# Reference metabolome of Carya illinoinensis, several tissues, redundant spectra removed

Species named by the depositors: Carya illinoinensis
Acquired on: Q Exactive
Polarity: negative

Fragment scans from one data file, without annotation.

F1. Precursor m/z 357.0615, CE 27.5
m=121.0284;h=100 m=122.0317;h=4 m=181.0650;h=6 m=225.0552;h=6 m=313.0711;h=7 m=357.0619;h=28

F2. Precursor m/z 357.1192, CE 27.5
m=59.0125;h=34 m=70.8771;h=6 m=71.0125;h=23 m=72.9919;h=5 m=85.0281;h=4 m=89.0232;h=20 m=101.0232;h=15 m=113.0234;h=7 m=119.0339;h=7 m=123.0439;h=3 m=135.0440;h=4 m=136.0520;h=4 m=151.0389;h=5 m=152.0706;h=5 m=162.0313;h=57 m=163.0372;h=4 m=168.2142;h=2 m=177.0549;h=100 m=178.0583;h=7 m=179.0561;h=3 m=180.0417;h=9 m=183.1012;h=4 m=194.0568;h=3 m=195.0655;h=51

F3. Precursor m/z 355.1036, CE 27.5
m=59.0125;h=6 m=71.0126;h=5 m=89.0232;h=4 m=131.0494;h=2 m=147.0442;h=4 m=149.0600;h=7 m=158.0362;h=2 m=174.0315;h=5 m=175.0392;h=100 m=176.0428;h=6 m=192.0056;h=8 m=193.0135;h=11 m=193.0494;h=4 m=355.1046;h=2

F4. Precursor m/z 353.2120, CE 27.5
m=96.9588;h=5 m=163.1119;h=100 m=164.1153;h=6 m=177.0912;h=77 m=178.0944;h=5 m=353.2117;h=99

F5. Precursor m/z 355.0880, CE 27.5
m=57.0332;h=10 m=59.0123;h=50 m=69.0332;h=11 m=71.0125;h=72 m=72.9919;h=75 m=73.0281;h=58 m=75.0075;h=11 m=85.0282;h=86 m=87.0073;h=16 m=93.0337;h=10 m=95.0126;h=19 m=96.9586;h=22 m=99.0073;h=26 m=101.0232;h=31 m=113.0233;h=100 m=123.0437;h=10 m=129.0180;h=21 m=131.0339;h=48 m=135.0439;h=12 m=149.0233;h=11 m=151.0389;h=16 m=157.0134;h=12 m=159.0440;h=19 m=161.0596;h=16 m=162.0312;h=11 m=163.0386;h=19 m=164.0466;h=13 m=175.0239;h=62 m=187.0392;h=10 m=190.0252;h=15 m=193.0134;h=29 m=205.0492;h=22 m=249.0399;h=16 m=265.0562;h=21 m=337.0190;h=43 m=355.0848;h=21

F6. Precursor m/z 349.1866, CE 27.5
m=57.0331;h=2 m=58.0047;h=2 m=59.0125;h=100 m=71.0125;h=53 m=72.9919;h=5 m=73.0281;h=6 m=83.0126;h=5 m=85.0282;h=15 m=87.0074;h=4 m=87.0437;h=3 m=89.0231;h=49 m=95.0129;h=4 m=99.0077;h=3 m=101.0232;h=36 m=113.0232;h=21 m=119.0339;h=20 m=131.0342;h=2 m=143.0341;h=4 m=155.1073;h=2 m=161.0446;h=13 m=179.0551;h=6 m=187.1332;h=8 m=201.1142;h=4 m=349.1860;h=13

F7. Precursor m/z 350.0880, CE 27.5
m=144.0445;h=100 m=145.0478;h=4

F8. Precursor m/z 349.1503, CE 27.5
m=57.0332;h=3 m=59.0125;h=3 m=71.0125;h=23 m=71.0488;h=3 m=87.0439;h=100 m=89.0230;h=3 m=99.0074;h=26 m=101.0232;h=8 m=139.1117;h=13 m=147.0289;h=35 m=157.1222;h=2 m=201.1123;h=24 m=349.1502;h=25

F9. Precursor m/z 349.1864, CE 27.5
m=55.0175;h=4 m=57.0331;h=4 m=58.0046;h=5 m=59.0125;h=100 m=71.0125;h=83 m=72.9918;h=6 m=73.0281;h=15 m=83.0126;h=8 m=85.0282;h=25 m=87.0075;h=4 m=89.0231;h=60 m=95.0126;h=7 m=99.0074;h=5 m=101.0231;h=53 m=113.0232;h=33 m=119.0338;h=26 m=125.0231;h=3 m=131.0341;h=3 m=143.0338;h=6 m=149.0446;h=2 m=159.0287;h=4 m=161.0445;h=19 m=179.0553;h=9 m=187.1327;h=8 m=349.1864;h=27

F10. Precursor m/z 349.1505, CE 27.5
m=59.0125;h=3 m=71.0125;h=13 m=71.0491;h=5 m=87.0439;h=100 m=88.0473;h=2 m=89.0231;h=4 m=99.0076;h=18 m=101.0234;h=9 m=119.0338;h=3 m=139.1119;h=14 m=147.0290;h=52 m=157.1222;h=3 m=183.1018;h=2 m=201.1128;h=32 m=349.1501;h=42

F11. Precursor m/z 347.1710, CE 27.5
m=55.0176;h=2 m=57.0331;h=1 m=58.0046;h=2 m=59.0125;h=39 m=71.0125;h=28 m=72.9917;h=2 m=73.0282;h=4 m=83.0126;h=4 m=85.0282;h=8 m=87.0074;h=2 m=89.0231;h=15 m=95.0127;h=3 m=96.9588;h=2 m=99.0073;h=2 m=101.0232;h=19 m=113.0233;h=10 m=119.0339;h=5 m=123.0078;h=1 m=135.0440;h=1 m=151.0394;h=1 m=155.1069;h=5 m=161.0448;h=2 m=167.1066;h=5 m=185.1170;h=2 m=199.0965;h=3 m=347.1714;h=100

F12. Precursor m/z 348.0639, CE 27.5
m=161.0235;h=22 m=246.0681;h=3 m=273.0557;h=4 m=274.0634;h=6 m=285.0563;h=3 m=286.0623;h=4 m=301.0505;h=8 m=302.0578;h=9 m=303.0638;h=2 m=313.0502;h=3 m=329.0455;h=10 m=330.0529;h=100 m=331.0578;h=15 m=348.0634;h=71
